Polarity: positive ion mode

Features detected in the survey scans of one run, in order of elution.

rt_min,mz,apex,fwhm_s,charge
2.95,400.911,5.4e3,2,-
2.95,412.886,5.2e3,2,3
2.95,621.843,4.4e3,3,2
2.95,671.809,4.0e3,2,-
2.95,618.825,3.4e3,2,2
2.96,448.209,1.2e4,3,3
2.97,236.073,2.8e3,3,-
2.97,564.358,1.7e4,2,1
2.97,569.312,1.1e4,2,1
2.97,257.975,4.2e3,4,-
2.98,276.126,4.9e3,2,-
2.98,956.318,2.9e3,4,-
2.98,956.738,9.3e3,3,-
2.98,956.595,8.2e3,3,1
2.98,956.883,8.0e3,3,-
2.98,957.024,6.7e3,3,-
2.98,956.455,6.1e3,3,1
2.98,837.399,4.5e3,3,-
2.98,837.276,4.4e3,3,-
2.98,957.164,4.3e3,3,-
2.98,837.025,3.3e3,3,2
2.98,441.297,3.2e3,2,-
2.98,957.314,3.1e3,3,-
2.99,459.231,1.3e4,2,2
2.99,459.479,1.3e4,3,-
2.99,612.313,6.0e3,2,-
2.99,611.969,5.7e3,2,-
2.99,957.173,4.0e3,4,-
2.99,612.640,3.3e3,2,-
3.00,167.548,4.5e3,43,-
3.00,82.014,4.5e3,121,-
3.00,837.149,4.1e3,3,2
3.00,459.981,2.9e3,2,-
3.00,183.185,4.7e3,2,-
3.00,265.726,3.9e3,2,-
3.01,616.665,4.4e3,2,-
3.01,617.328,2.9e3,2,-
3.01,783.358,4.7e3,2,-
3.02,198.941,1.5e4,2,1
3.02,280.098,7.5e3,2,-
3.02,101.950,7.0e3,5,-
3.02,468.714,6.5e3,1,-
3.02,100.113,6.3e3,2,-
3.02,496.284,2.7e3,3,3
3.03,784.353,8.8e3,2,1
3.03,535.559,6.0e3,2,3
3.03,784.857,3.9e3,2,2
3.03,652.027,3.8e3,3,3
3.03,608.385,1.2e4,2,1
3.03,613.340,5.9e3,2,-
3.03,179.062,3.7e3,3,-
3.03,536.232,3.2e3,3,-
3.04,553.946,4.4e3,2,3
3.05,930.294,8.2e3,3,-
3.05,930.152,7.0e3,3,-
3.05,930.439,6.4e3,3,-
3.05,527.762,4.1e3,2,-
3.05,930.582,5.6e3,3,-
3.05,930.010,5.1e3,3,-
3.05,646.847,4.2e3,2,-
3.05,929.866,2.9e3,3,1
3.06,184.003,1.2e4,120,-
3.06,520.600,5.1e3,2,-
3.06,540.043,4.8e3,2,2
3.06,689.513,3.1e3,2,-
3.06,861.382,2.8e3,2,2
3.07,539.789,4.0e3,3,-
3.07,689.109,3.9e3,2,-
3.07,689.314,3.6e3,2,-
3.07,861.139,3.0e3,2,-
3.08,481.236,7.6e3,2,3
3.08,491.730,4.7e3,2,2
3.08,725.046,4.1e3,3,3
3.08,558.610,4.2e3,2,3
3.08,185.022,4.2e3,6,-
3.08,484.246,3.5e3,2,2
3.09,556.990,1.7e4,2,3
3.09,427.481,4.2e3,3,2
3.09,569.640,4.0e3,2,3
3.09,427.730,3.9e3,3,-
3.09,652.411,6.5e3,2,1
3.09,657.365,3.2e3,2,-
3.09,834.982,3.2e3,3,2
3.10,675.099,4.7e3,3,-
3.10,674.903,3.9e3,2,-
3.10,675.306,3.8e3,1,-
3.10,326.068,3.5e3,2,-
3.10,843.624,3.3e3,2,2
3.10,698.111,2.8e3,3,-
3.10,843.377,2.8e3,2,2
3.10,442.759,3.3e3,3,2
3.11,539.298,6.8e3,2,3
3.11,440.256,3.0e3,2,-
3.11,497.212,1.8e4,2,3
3.11,243.206,1.4e4,2,-
3.11,509.862,4.5e3,2,3
3.11,745.312,4.4e3,2,2
3.11,484.562,4.3e3,2,3
3.11,491.884,3.2e3,2,3
3.12,451.221,5.4e3,3,-
3.12,552.306,3.6e3,2,2
3.12,470.761,9.0e3,2,2
3.12,422.551,4.0e3,2,3
3.12,585.840,3.9e3,2,2
3.14,696.442,3.6e3,2,-
3.14,273.166,1.4e4,4,1
3.14,713.419,4.8e3,2,-
3.15,713.682,5.4e3,2,3
3.15,229.139,1.6e4,6,1
3.16,217.107,6.9e3,2,-
3.16,572.831,5.6e3,2,2
3.16,173.079,3.4e3,3,-
3.16,301.076,2.8e3,83,-
3.16,358.713,7.6e3,2,2
3.16,168.023,3.4e3,69,-
3.16,394.196,3.0e3,3,-
3.16,377.685,2.8e3,2,-
3.17,204.105,4.3e3,2,-
3.18,255.942,1.2e4,12,-
3.19,612.883,1.1e4,2,2
3.19,239.966,6.7e3,14,-
3.21,257.975,3.8e3,47,-
3.21,188.069,3.6e3,4,-
3.21,503.785,3.1e3,2,-
3.22,272.933,8.0e3,99,-
3.22,90.526,4.1e3,95,-
3.23,231.907,5.3e3,24,-
3.24,560.969,3.3e3,2,3
3.25,645.593,3.1e3,2,-
3.25,215.050,5.8e3,1,-
3.26,622.346,1.3e4,2,2
3.26,339.048,9.5e3,2,1
3.26,450.039,6.2e3,2,-
3.26,427.883,5.9e3,2,3
3.26,641.320,5.7e3,2,2
3.26,232.169,3.0e3,3,-
3.26,472.022,2.8e3,1,-
3.26,957.141,2.7e3,3,-
3.26,957.291,2.7e3,3,-
3.26,259.199,1.9e4,2,1
3.26,633.334,4.4e3,3,2
3.27,203.063,8.8e3,4,-
3.27,129.979,3.5e3,48,-
3.27,126.989,4.2e3,38,-
3.28,983.722,5.8e3,3,-
3.28,983.865,5.3e3,3,-
3.28,983.576,4.7e3,3,-
3.28,983.434,4.0e3,3,1
3.28,553.782,6.3e3,2,2
3.28,553.528,4.5e3,3,2
3.28,984.006,4.2e3,3,-
3.28,626.942,3.0e3,2,-
3.28,737.701,2.9e3,2,3
3.29,631.337,5.0e3,1,-
3.29,631.094,3.4e3,2,2
3.30,61.008,4.1e3,91,-
3.30,199.188,3.9e3,65,-
3.30,73.532,3.3e3,112,-
3.30,299.109,1.8e4,2,1
3.30,406.651,1.7e4,2,2
3.30,315.076,2.8e3,2,-
3.31,239.966,6.0e3,3,1
3.31,774.345,3.3e3,2,-
3.31,736.383,2.9e3,2,2
3.32,666.856,5.3e3,2,2
3.32,285.131,2.1e4,2,1
3.32,766.936,9.0e3,3,-
3.32,830.842,5.9e3,5,-
3.32,996.612,5.6e3,5,-
3.32,623.203,3.2e3,2,-
3.33,651.059,2.5e4,4,-
3.33,939.960,2.3e4,4,-
3.33,939.850,2.3e4,4,-
3.33,939.739,1.9e4,4,3
3.33,705.561,1.5e4,2,-
3.33,940.183,1.4e4,4,-
3.33,712.084,1.1e4,4,-
3.33,830.591,1.1e4,3,-
3.33,247.083,1.1e4,2,-
3.33,846.468,9.9e3,2,-
3.33,906.011,9.1e3,2,-
3.33,830.765,8.5e3,2,-
3.33,849.763,7.0e3,4,-
3.33,651.362,6.4e3,4,-
3.33,772.785,6.2e3,3,-
3.33,996.507,6.1e3,5,-
3.33,664.744,5.4e3,2,-
3.33,712.367,5.2e3,3,-
3.33,756.027,4.8e3,2,-
3.33,830.928,4.6e3,4,-
3.33,944.179,4.5e3,4,-
3.33,705.723,4.2e3,4,-
3.33,943.953,3.9e3,3,3
3.33,907.030,3.9e3,2,-
3.33,713.837,3.5e3,4,3
3.33,944.397,3.4e3,4,-
3.33,591.976,3.1e3,1,-
3.33,907.424,3.1e3,2,-
3.33,940.294,1.0e4,4,-
3.33,905.924,1.0e4,3,-
3.33,849.963,6.0e3,4,-
3.33,848.267,4.8e3,4,-
3.33,604.622,4.4e3,3,-
3.33,996.819,4.3e3,5,-
3.33,713.953,4.2e3,4,-
3.33,664.882,4.0e3,3,-
3.33,772.973,3.6e3,3,-
3.33,907.230,3.6e3,3,-
3.33,906.827,3.5e3,3,1
3.33,755.856,3.1e3,2,2
3.34,651.211,1.4e4,4,-
3.34,712.226,8.6e3,4,-
3.34,771.154,5.6e3,4,-
3.34,944.064,4.5e3,4,-
3.34,846.673,3.4e3,4,-
3.34,713.725,3.3e3,4,3
3.34,604.768,2.7e3,3,-
3.35,240.150,1.6e4,3,-
3.35,940.519,3.9e3,4,-
3.35,895.621,5.5e3,2,-
3.35,746.526,5.4e3,2,-
3.35,895.824,3.8e3,2,-
3.35,598.312,3.3e3,2,-
3.35,746.355,3.2e3,3,3
3.35,746.856,3.1e3,2,-
3.35,857.477,3.0e3,3,-
3.36,738.390,6.2e3,2,-
3.36,737.888,4.2e3,2,1
3.36,527.956,4.0e3,2,-
3.36,895.429,2.7e3,2,-
3.36,738.140,6.5e3,2,2
3.36,536.280,5.3e3,2,2
3.36,870.013,4.7e3,2,-
3.36,725.176,4.6e3,3,-
3.36,870.213,4.5e3,3,-
3.36,725.345,4.5e3,2,-
3.36,870.410,4.2e3,2,-
3.36,869.816,4.1e3,3,-
3.36,703.268,3.8e3,2,-
3.36,527.704,3.6e3,2,2
3.36,604.549,3.4e3,3,-
3.36,690.615,3.3e3,2,3
3.36,703.937,3.2e3,2,-
3.37,594.547,4.5e3,2,2
3.37,942.404,4.2e3,5,2
3.37,725.001,3.6e3,3,-
3.37,998.500,3.2e3,5,-
3.37,594.294,3.3e3,3,2
3.38,950.946,2.8e3,4,-
3.38,341.130,2.8e3,2,-
3.39,998.944,3.5e3,3,-
3.39,991.441,2.4e4,3,-
3.39,991.568,1.4e4,6,-
3.39,830.354,6.8e3,4,-
3.39,922.504,4.1e3,3,-
3.39,922.615,3.9e3,3,-
3.39,922.844,2.7e3,3,-
3.40,933.064,2.4e4,5,-
3.40,881.170,1.4e4,4,-
3.40,755.055,5.4e3,4,-
3.40,834.843,4.9e3,5,-
3.41,881.281,1.5e4,4,-
3.41,881.389,1.1e4,3,-
3.41,881.502,7.1e3,5,-
3.41,427.675,7.0e3,2,2
3.41,933.488,3.9e3,2,-
3.41,991.689,6.3e3,3,-
3.41,922.729,3.5e3,4,-
3.41,997.566,2.8e3,5,-
3.41,993.625,2.8e3,4,-
3.43,203.063,1.0e4,3,1
3.43,705.143,4.4e3,2,-
3.43,842.198,3.5e3,1,-
3.43,805.387,2.8e3,2,-
3.44,842.597,7.3e3,2,-
3.44,842.396,6.2e3,2,-
3.44,842.802,5.9e3,2,-
3.44,873.941,3.0e3,2,2
3.46,545.644,5.9e3,2,3
3.47,986.636,3.3e3,3,-
3.48,834.999,1.1e4,3,-
3.48,904.496,7.0e3,3,-
3.48,720.798,2.9e3,2,-
3.48,678.875,2.7e3,3,-
3.48,229.139,7.4e3,3,-
3.48,304.245,7.1e3,2,-
3.49,835.305,4.9e3,1,-
3.49,255.942,1.1e4,8,-
3.50,904.747,3.3e3,3,-
3.50,577.366,2.7e3,2,-
3.50,331.209,7.8e3,4,-
3.51,98.984,3.5e3,2,-
3.52,316.057,1.8e4,3,-
3.52,198.939,1.2e4,1,-
3.52,280.099,9.3e3,3,-
3.52,231.908,8.1e3,34,-
3.52,216.950,3.2e3,49,-
3.52,81.520,1.2e4,88,-
3.53,255.945,1.2e4,17,-
3.53,690.048,2.9e3,6,-
3.54,193.130,3.7e3,2,-
3.54,883.390,3.0e3,2,-
3.54,601.581,2.9e3,2,-
3.54,620.256,2.8e3,2,-
3.55,712.048,2.4e4,2,3
3.55,167.549,4.0e3,34,-
3.55,544.031,3.4e3,2,-
3.55,725.034,3.0e3,1,-
3.55,543.775,2.9e3,2,-
3.55,713.387,2.8e3,2,-
3.55,239.966,6.4e3,15,-
3.55,678.770,4.9e3,3,-
3.55,621.393,2.9e3,1,-
3.56,678.567,6.5e3,3,-
3.56,847.956,3.9e3,2,2
3.56,678.971,3.5e3,2,-
3.56,848.213,3.3e3,3,-
3.56,678.374,3.0e3,2,-
3.56,648.767,6.3e3,2,2
3.56,629.795,2.9e3,2,-
3.57,760.574,3.3e3,4,-
3.60,760.585,4.5e3,8,-
3.60,718.367,2.9e3,1,-
3.60,476.907,2.4e4,2,3
3.60,706.870,1.8e4,2,2
3.60,714.854,1.7e4,2,2
3.60,613.342,1.2e4,2,2
3.60,489.555,5.0e3,2,3
3.60,236.168,4.8e3,6,-
3.60,733.823,4.0e3,2,2
3.60,471.580,3.7e3,2,-
3.60,665.419,3.0e3,2,-
3.61,725.837,4.8e3,2,2
3.61,825.450,3.3e3,2,-
3.61,607.553,3.0e3,2,-
3.62,149.061,1.2e4,3,-
3.62,295.049,4.2e3,2,-
3.62,687.431,3.1e3,2,-
3.62,255.010,2.8e3,14,-
3.62,149.058,1.2e4,3,-
3.62,199.131,4.9e3,1,-
3.62,236.999,4.5e3,55,-
3.63,646.322,1.2e4,3,2
3.63,861.425,5.4e3,3,3
3.63,646.576,1.8e4,3,2
3.63,312.153,3.6e3,2,-
3.63,656.058,3.3e3,2,-
3.64,126.989,3.8e3,13,-
3.64,525.050,2.8e3,2,-
3.64,239.969,6.5e3,3,-
3.64,709.440,3.4e3,2,2
3.64,456.191,3.0e3,2,-
3.65,921.907,4.1e3,3,-
3.65,331.203,5.9e3,2,-
3.65,768.252,4.1e3,3,-
3.65,921.703,4.0e3,2,-
3.66,731.456,4.3e3,1,-
3.66,921.897,4.4e3,3,-
3.66,493.649,3.7e3,2,3
3.67,768.759,3.9e3,3,-
3.68,737.399,6.8e3,3,-
3.68,884.480,6.3e3,2,-
3.68,194.156,5.8e3,5,-
3.68,509.978,3.7e3,2,3
3.68,508.659,3.2e3,2,-
3.68,753.467,3.1e3,2,2
3.68,688.378,2.8e3,2,3
3.68,884.680,6.3e3,2,-
3.68,884.880,6.0e3,3,-
3.68,737.234,5.5e3,2,3
3.68,737.735,3.5e3,3,-
3.69,296.162,5.1e3,4,-
3.69,523.002,4.6e3,2,3
3.69,775.483,3.2e3,2,-
3.70,524.652,3.8e3,2,3
3.70,273.955,3.7e3,5,-
3.71,539.326,3.8e3,2,3
3.71,177.953,3.7e3,75,-
3.72,537.676,5.1e3,2,3
3.72,316.143,4.2e3,2,2
3.72,297.170,3.4e3,2,-
3.72,315.136,5.4e3,4,2
3.73,343.165,4.9e3,3,1
3.73,552.353,5.0e3,2,3
3.73,218.151,4.6e3,22,-
3.73,554.002,3.1e3,2,3
3.73,324.140,3.0e3,3,-
3.73,596.350,2.8e3,2,-
3.74,147.037,3.0e3,5,-
3.74,337.226,1.8e4,2,1
3.75,567.359,3.8e3,2,-
3.75,569.012,2.8e3,2,-
3.76,326.084,6.3e3,2,-
3.76,282.903,2.8e3,8,-
3.76,255.942,1.0e4,8,-
3.76,581.702,4.5e3,2,3
3.77,583.353,2.9e3,2,3
3.77,853.458,3.4e3,1,-
3.78,914.087,1.7e4,2,-
3.78,761.745,1.5e4,2,3
